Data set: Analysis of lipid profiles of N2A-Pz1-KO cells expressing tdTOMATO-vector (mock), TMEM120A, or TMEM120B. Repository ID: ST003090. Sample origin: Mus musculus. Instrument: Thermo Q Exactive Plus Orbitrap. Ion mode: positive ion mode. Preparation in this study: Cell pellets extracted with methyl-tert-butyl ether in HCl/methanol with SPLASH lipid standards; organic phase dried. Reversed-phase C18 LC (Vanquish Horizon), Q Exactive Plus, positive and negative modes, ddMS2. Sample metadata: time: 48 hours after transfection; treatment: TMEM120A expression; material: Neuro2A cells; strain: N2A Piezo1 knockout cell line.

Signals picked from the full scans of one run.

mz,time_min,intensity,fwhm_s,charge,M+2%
357.347,11.53,8.9e5,11,1,-
464.430,11.66,9.0e5,11,1,9
776.296,11.66,7.7e5,19,-,-
436.399,11.68,6.6e6,12,1,4
419.372,11.68,4.0e6,12,1,3
441.354,11.69,8.5e6,12,1,4
436.342,11.76,1.3e6,12,1,5
492.404,11.77,3.9e6,12,1,5
391.284,11.78,1.2e7,12,1,3
413.266,11.78,1.7e6,12,1,4
478.388,11.78,6.0e6,12,1,6
736.511,11.80,5.4e6,12,1,11
371.315,11.83,8.3e6,12,-,-
388.342,11.83,2.4e6,12,1,-
416.373,11.83,1.3e6,12,1,-
365.302,11.85,8.1e5,11,1,-
458.420,11.85,3.3e6,12,1,4
372.318,11.85,2.0e6,12,1,-
325.310,11.85,1.7e6,12,-,-
393.297,11.85,1.6e6,11,1,3
472.435,11.86,2.2e6,12,1,-
312.325,11.86,1.3e6,18,1,3
320.292,11.88,9.3e5,10,1,-
678.903,11.91,4.2e6,11,2,-
341.352,11.94,1.2e6,12,-,-
763.530,11.95,1.0e6,13,1,-
762.527,11.98,2.3e6,13,-,-
577.363,12.00,1.2e6,11,2,-
345.336,12.02,8.3e6,11,1,3
367.318,12.03,9.3e6,11,1,-
362.362,12.04,7.2e6,12,1,3
336.289,12.11,7.7e5,10,1,-
339.344,12.18,6.7e6,13,-,-
540.425,12.19,3.9e6,13,1,-
383.399,12.19,2.6e6,12,1,-
774.280,12.19,1.7e6,35,-,-
338.341,12.21,2.7e7,13,-,-
360.323,12.21,6.7e6,11,1,3
400.378,12.21,1.0e6,12,1,-
722.532,12.22,1.3e6,13,-,-
465.318,12.25,1.4e6,9,-,-
365.302,12.25,8.6e5,13,-,-
460.363,12.28,6.6e6,12,1,4
488.394,12.28,9.8e5,11,1,-
734.495,12.37,8.9e5,16,1,8
876.558,12.41,1.4e6,11,1,-
852.558,12.41,1.4e6,16,1,-
692.918,12.42,1.1e6,9,2,-
350.302,12.43,1.8e6,10,-,-
575.503,12.43,9.2e5,16,1,11
328.320,12.44,1.8e7,11,1,2
764.542,12.44,3.7e6,15,1,-
802.519,12.44,8.2e5,22,1,13
638.474,12.46,8.6e5,15,-,-
441.297,12.48,1.5e6,21,-,-
419.315,12.50,1.2e7,21,1,-
902.574,12.50,4.9e6,13,1,-
520.435,12.50,3.2e6,20,1,6
625.518,12.50,1.6e6,14,1,11
907.529,12.50,1.3e6,12,1,15
760.511,12.50,7.9e5,17,1,12
506.420,12.51,5.2e6,20,1,-
675.542,12.55,4.3e6,12,1,-
882.569,12.55,3.2e6,25,1,15
464.373,12.55,1.8e6,21,1,-
759.586,12.55,1.8e6,12,1,10
570.546,12.55,1.3e6,11,1,9
780.537,12.59,1.1e7,28,1,12
339.289,12.59,2.0e6,16,1,-
353.341,12.59,1.0e6,11,1,-
678.506,12.60,2.8e7,13,1,10
793.577,12.60,1.3e6,36,1,7
797.529,12.60,1.0e6,15,-,-
608.464,12.61,3.4e6,14,-,-
700.487,12.61,1.9e6,11,1,-
522.596,12.63,8.5e5,14,1,9
775.547,12.65,1.6e6,15,1,-
609.467,12.66,1.2e6,14,-,-
757.536,12.66,8.3e5,14,1,-
878.574,12.68,1.2e6,19,1,-
859.529,12.70,1.0e6,9,1,12
342.336,12.71,3.3e6,10,1,3
854.573,12.71,3.3e6,12,1,10
701.558,12.75,9.8e6,15,1,10
807.556,12.75,2.9e6,23,-,-
340.357,12.77,1.1e6,12,-,-
726.503,12.79,1.3e6,12,1,-
880.589,12.80,1.2e7,15,1,15
603.534,12.80,7.2e6,16,1,9
863.563,12.80,4.8e6,15,1,14
577.518,12.80,4.2e6,15,1,8
885.545,12.80,2.3e6,13,1,-
749.531,12.80,9.6e5,12,1,11
784.508,12.80,8.6e5,14,1,-
704.521,12.81,3.9e7,13,1,10
766.558,12.81,6.4e6,17,1,12
806.553,12.81,6.3e6,22,-,-
689.558,12.81,5.8e6,12,1,10
762.526,12.81,9.7e6,15,1,-
750.563,12.81,1.2e6,14,1,12
801.596,12.82,2.7e6,13,1,12
868.589,12.82,9.4e5,24,1,16
928.589,12.83,7.8e5,11,1,-
429.372,12.86,4.1e6,11,1,6
910.599,12.86,1.3e6,18,1,-
794.552,12.86,1.2e6,18,1,12
778.537,12.86,9.4e5,10,1,-
904.589,12.87,1.9e7,12,1,-
627.533,12.87,7.9e6,12,1,10
887.563,12.87,6.0e6,12,1,-
909.544,12.87,2.5e6,12,1,-
706.933,12.87,1.2e6,11,2,-
692.521,12.88,2.8e6,19,1,11
754.537,12.92,2.9e6,10,-,-
568.456,12.92,2.5e6,9,1,6
832.569,12.92,1.6e6,18,-,-
554.441,12.93,1.3e6,10,1,-
730.537,12.94,2.4e7,13,1,11
836.542,12.94,7.0e6,13,1,-
788.542,12.94,5.4e6,15,1,12
792.573,12.94,2.9e6,35,-,-
812.542,12.94,2.6e6,13,1,13
666.506,12.94,2.6e6,13,-,-
664.526,12.94,1.9e6,10,1,9
755.540,12.94,1.4e6,11,-,-
930.605,12.94,1.2e6,13,1,-
570.564,12.95,2.5e6,11,1,-
569.561,12.98,6.5e6,11,-,-
667.509,12.98,9.6e5,14,-,-
831.554,12.98,7.7e5,20,-,-
804.552,13.01,9.5e5,12,1,-
830.551,13.02,1.6e6,19,-,-
534.451,13.02,1.2e6,8,1,7
551.503,13.02,1.0e6,13,-,-
447.346,13.05,3.6e6,12,1,6
748.547,13.05,1.1e6,13,1,-
856.567,13.05,8.5e5,24,-,-
838.558,13.06,5.1e6,15,1,-
725.555,13.06,3.3e6,9,1,9
550.628,13.06,9.3e5,13,1,11
703.574,13.06,1.1e8,11,1,11
808.568,13.06,3.4e7,18,1,14
718.536,13.06,4.1e6,16,1,-
873.584,13.09,1.0e6,10,1,-
811.577,13.09,9.7e5,18,1,-
690.543,13.10,1.4e6,14,1,13
906.605,13.11,7.9e6,15,1,-
629.549,13.11,4.1e6,13,1,12
889.579,13.11,2.9e6,14,1,-
866.582,13.11,2.2e6,12,1,-
781.556,13.11,1.8e6,15,-,-
911.561,13.11,9.6e5,15,1,-
728.519,13.12,3.7e6,9,1,-
706.537,13.13,1.2e8,11,1,11
834.584,13.16,1.2e7,18,1,-
865.578,13.16,4.3e6,12,-,-
738.645,13.17,9.6e6,10,1,11
766.594,13.17,8.4e6,11,1,11
882.605,13.17,8.2e6,12,1,16
756.552,13.17,5.6e6,17,1,12
744.552,13.17,2.2e6,16,1,-
605.549,13.18,6.5e6,13,1,12
814.558,13.18,2.3e6,16,1,-
700.572,13.18,1.5e6,11,-,-
636.495,13.19,1.0e6,10,-,-
790.558,13.21,2.3e7,15,-,-
729.590,13.21,3.0e6,12,1,13
792.564,13.21,2.6e6,15,-,-
716.558,13.21,8.3e5,19,-,-
932.621,13.21,8.3e5,11,1,-
738.505,13.22,9.8e5,11,1,-
791.561,13.24,1.1e7,15,-,-
720.950,13.26,1.2e6,8,2,-
732.553,13.29,2.6e8,15,1,12
793.613,13.29,2.5e6,15,-,-
892.598,13.29,1.2e6,10,1,-
841.577,13.29,1.2e6,15,1,-
706.593,13.29,9.5e5,9,-,-
754.534,13.30,6.9e6,15,1,-
908.621,13.30,5.1e6,12,1,17
631.565,13.32,3.0e6,13,1,11
717.590,13.32,1.4e6,12,-,-
743.543,13.32,1.1e6,12,2,-
749.296,13.32,9.9e6,14,-,-
891.594,13.32,2.2e6,13,-,-
734.276,13.32,1.0e6,15,1,-
792.609,13.33,4.7e6,16,-,-
840.574,13.33,2.5e6,13,-,-
705.590,13.33,1.5e6,13,-,-
816.573,13.34,2.8e6,15,-,-
794.589,13.35,8.9e6,20,1,-
733.272,13.35,7.1e6,15,-,-
755.254,13.35,9.5e5,15,-,-
806.568,13.36,6.0e6,16,1,-
733.957,13.37,9.9e5,13,2,-
732.270,13.38,2.4e7,15,-,-
750.299,13.38,3.0e6,15,-,-
792.326,13.38,1.1e6,14,1,11
759.571,13.38,6.1e7,15,1,-
690.506,13.38,3.8e6,12,1,-
817.576,13.38,1.4e6,15,-,-
796.596,13.38,1.1e6,19,-,-
783.571,13.39,1.1e7,12,-,-
758.568,13.42,1.3e8,15,-,-
720.553,13.42,5.3e6,16,1,12
780.550,13.42,4.2e6,14,-,-
754.251,13.43,3.1e6,15,-,-
761.577,13.44,2.9e6,15,1,3
714.540,13.44,8.0e5,11,1,-
782.568,13.44,2.2e7,13,-,-
764.521,13.44,3.1e6,12,1,-
536.503,13.44,1.5e6,12,1,-
775.594,13.45,1.1e6,12,1,-
692.558,13.46,2.7e7,12,1,9
832.584,13.46,4.2e6,12,1,-
818.626,13.46,1.9e6,12,1,-
694.538,13.46,1.2e6,15,-,-
756.621,13.46,1.0e6,10,-,-
758.285,13.46,7.7e5,10,1,-
766.572,13.47,9.9e5,17,-,-
752.606,13.48,2.6e6,11,-,-
820.605,13.48,2.5e6,17,1,-
753.612,13.50,3.8e7,12,1,12
808.584,13.50,1.9e7,11,1,15
716.522,13.50,7.1e6,12,1,-
740.521,13.50,6.9e6,11,1,10
746.568,13.51,2.0e7,11,1,12
862.615,13.51,2.3e6,13,-,-
776.578,13.51,1.3e6,12,1,7
775.311,13.51,9.1e5,9,1,-
842.590,13.51,7.7e5,12,-,-
677.334,13.51,1.5e6,9,-,-
836.600,13.52,1.4e7,13,1,14
660.307,13.52,3.7e6,8,-,-
369.351,13.52,2.6e6,11,1,5
742.574,13.52,1.0e6,9,-,-
785.587,13.53,1.5e7,12,1,-
790.537,13.53,3.3e6,10,1,-
802.347,13.54,9.7e5,9,1,-
746.285,13.55,1.4e6,8,-,-
661.311,13.55,1.3e6,8,-,-
784.583,13.56,3.2e7,12,-,-
718.574,13.57,6.7e7,10,1,10
731.605,13.57,1.3e7,11,1,11
832.262,13.57,1.1e7,8,1,6
854.244,13.57,1.8e6,6,1,-
740.555,13.57,1.7e6,8,-,-
711.566,13.57,1.1e6,9,-,-
497.503,13.57,7.7e5,6,1,-
849.289,13.57,4.9e6,8,1,6
772.583,13.58,9.4e6,11,1,14
863.619,13.58,1.2e6,15,-,-
734.568,13.59,1.3e8,10,1,11
794.625,13.59,3.2e7,10,1,14
766.536,13.59,9.5e6,11,1,15
756.550,13.59,3.7e6,6,1,-
834.599,13.59,3.3e6,26,1,-
818.589,13.59,2.2e6,11,-,-
816.607,13.59,1.7e6,7,1,-
741.558,13.59,8.6e5,9,-,-
792.588,13.61,2.3e6,9,1,-
734.965,13.61,1.8e6,6,2,-
819.593,13.62,1.1e6,11,-,-
676.526,13.64,1.4e6,8,1,12
769.592,13.64,3.3e6,12,1,-
757.621,13.65,1.8e6,12,1,-
706.573,13.67,1.3e6,11,-,-
768.588,13.68,6.1e6,12,-,-
752.580,13.68,8.3e5,7,1,-
744.589,13.69,1.9e7,14,1,11
820.641,13.69,1.2e7,11,1,13
538.519,13.69,8.6e6,11,1,8
742.538,13.69,2.5e6,18,-,-
771.574,13.69,1.8e6,5,2,-
520.508,13.69,1.8e6,11,1,12
750.544,13.69,9.9e5,13,1,18
760.584,13.70,5.2e8,12,1,13
844.605,13.70,1.3e6,14,-,-
861.668,13.70,7.9e5,10,1,-
847.689,13.71,1.5e6,10,1,19
743.541,13.74,1.1e6,19,-,-
732.589,13.75,3.5e6,13,-,-
861.704,13.75,3.1e6,9,1,14
779.333,13.76,1.0e7,12,-,-
727.546,13.76,1.5e6,13,1,-
821.361,13.76,4.3e6,13,-,-
798.255,13.76,9.8e5,13,-,-
530.477,13.76,9.7e5,10,1,-
749.589,13.77,1.3e6,15,1,-
760.301,13.78,3.8e8,13,1,5
777.327,13.78,1.8e8,13,1,-
783.285,13.78,6.9e6,14,-,-
794.604,13.78,3.9e6,13,-,-
726.542,13.78,3.2e6,13,-,-
610.183,13.78,1.9e6,10,1,35
888.722,13.78,7.9e5,11,1,-
787.602,13.79,9.5e7,15,-,-
718.537,13.79,1.2e7,14,-,-
820.358,13.79,1.1e7,13,-,-
789.608,13.79,5.2e6,14,1,-
702.543,13.79,1.3e6,13,1,-
780.336,13.79,1.1e6,12,-,-
798.598,13.79,8.6e5,19,-,-
810.599,13.80,1.3e7,13,1,-
720.544,13.80,1.4e6,9,-,-
932.257,13.81,8.6e5,11,-,-
786.599,13.82,1.9e8,15,-,-
748.585,13.82,2.7e6,17,-,-
822.620,13.82,2.5e6,17,1,-
887.719,13.82,1.3e6,12,-,-
795.607,13.83,2.0e6,14,-,-
753.561,13.83,1.3e6,15,-,-
419.315,13.83,8.9e5,21,-,-
719.541,13.83,5.5e6,14,-,-
733.593,13.83,1.8e6,13,-,-
846.656,13.83,1.6e6,13,-,-
782.282,13.84,2.3e7,15,-,-
784.289,13.84,1.3e6,14,-,-
772.610,13.84,8.6e5,8,-,-
822.363,13.84,8.4e5,14,-,-
770.605,13.85,5.2e6,16,-,-
794.556,13.85,1.1e6,5,-,-
742.572,13.87,1.4e6,12,-,-
556.493,13.87,7.8e5,11,1,-
758.605,13.89,1.6e6,12,-,-
805.358,13.89,1.3e6,14,-,-
847.659,13.89,9.0e5,12,-,-
720.589,13.89,5.8e7,12,1,11
768.552,13.89,1.9e7,12,1,14
788.331,13.89,2.1e6,12,1,11
744.553,13.90,1.6e7,14,1,-
774.599,13.90,1.3e7,12,1,12
792.552,13.90,8.2e6,12,1,-
836.615,13.90,4.3e6,13,1,-
771.608,13.90,2.6e6,14,-,-
864.631,13.91,9.9e5,16,-,-
759.609,13.92,8.3e5,15,-,-
813.618,13.95,7.2e6,15,-,-
540.534,13.96,1.3e6,8,1,-
746.605,13.96,1.9e8,12,1,12
860.294,13.96,8.0e7,11,1,6
877.320,13.96,4.2e7,11,1,6
882.276,13.96,6.5e6,9,1,6
800.615,13.96,5.3e6,12,-,-
920.351,13.96,3.2e6,10,1,-
794.568,13.97,6.2e6,14,-,-
626.655,13.98,9.2e5,8,1,-
760.639,13.99,2.7e6,12,-,-
812.615,14.00,1.3e7,15,-,-
525.535,14.00,8.2e6,9,1,8
801.618,14.00,2.7e6,11,-,-
728.558,14.00,2.0e6,12,1,-
775.629,14.00,1.2e6,13,-,-
820.620,14.00,1.1e6,19,-,-
684.202,14.00,9.3e5,9,-,-
762.600,14.02,3.9e7,12,1,12
759.636,14.02,6.0e6,12,-,-
795.571,14.02,3.1e6,13,-,-
847.624,14.02,9.4e5,17,-,-
772.620,14.02,4.7e7,13,1,-
704.558,14.02,1.0e7,13,1,11
822.657,14.02,8.9e6,13,1,14
735.608,14.02,8.3e5,12,1,-
481.508,14.02,7.7e5,9,-,-
796.620,14.03,4.5e6,14,1,13
846.621,14.04,1.7e6,17,-,-
889.735,14.04,8.3e5,14,-,-
734.605,14.06,1.6e6,12,-,-
311.330,14.06,8.7e5,9,1,-
788.615,14.07,2.6e8,15,1,-
839.634,14.07,1.5e6,13,-,-
778.574,14.07,1.1e6,14,-,-
663.453,14.09,5.0e7,12,1,11
790.621,14.09,3.5e7,14,1,-
764.573,14.09,2.7e7,12,1,16
680.479,14.09,1.3e7,12,1,11
785.652,14.09,4.0e6,13,1,-
750.557,14.10,1.8e7,13,1,14
848.672,14.10,3.1e6,14,-,-
838.631,14.10,2.4e6,15,-,-
685.435,14.10,1.3e6,14,1,-
770.569,14.13,7.2e6,14,1,-
849.676,14.13,1.8e6,14,-,-
566.550,14.14,1.9e6,12,-,-
736.542,14.14,1.3e6,13,-,-
792.627,14.14,1.1e6,12,-,-
977.314,14.15,4.0e6,13,1,-
708.511,14.15,1.6e6,15,-,-
747.572,14.15,1.3e7,14,-,-
960.287,14.15,7.4e6,12,-,-
822.636,14.15,1.1e6,13,-,-
730.574,14.16,5.2e6,15,-,-
811.667,14.16,3.6e6,14,1,-
814.630,14.17,5.2e7,15,-,-
558.509,14.17,5.5e6,11,-,-
754.573,14.17,4.8e6,13,1,-
760.620,14.17,4.3e6,15,-,-
776.616,14.18,8.9e5,11,-,-
961.291,14.19,2.6e6,12,1,-
746.569,14.20,2.8e7,14,-,-
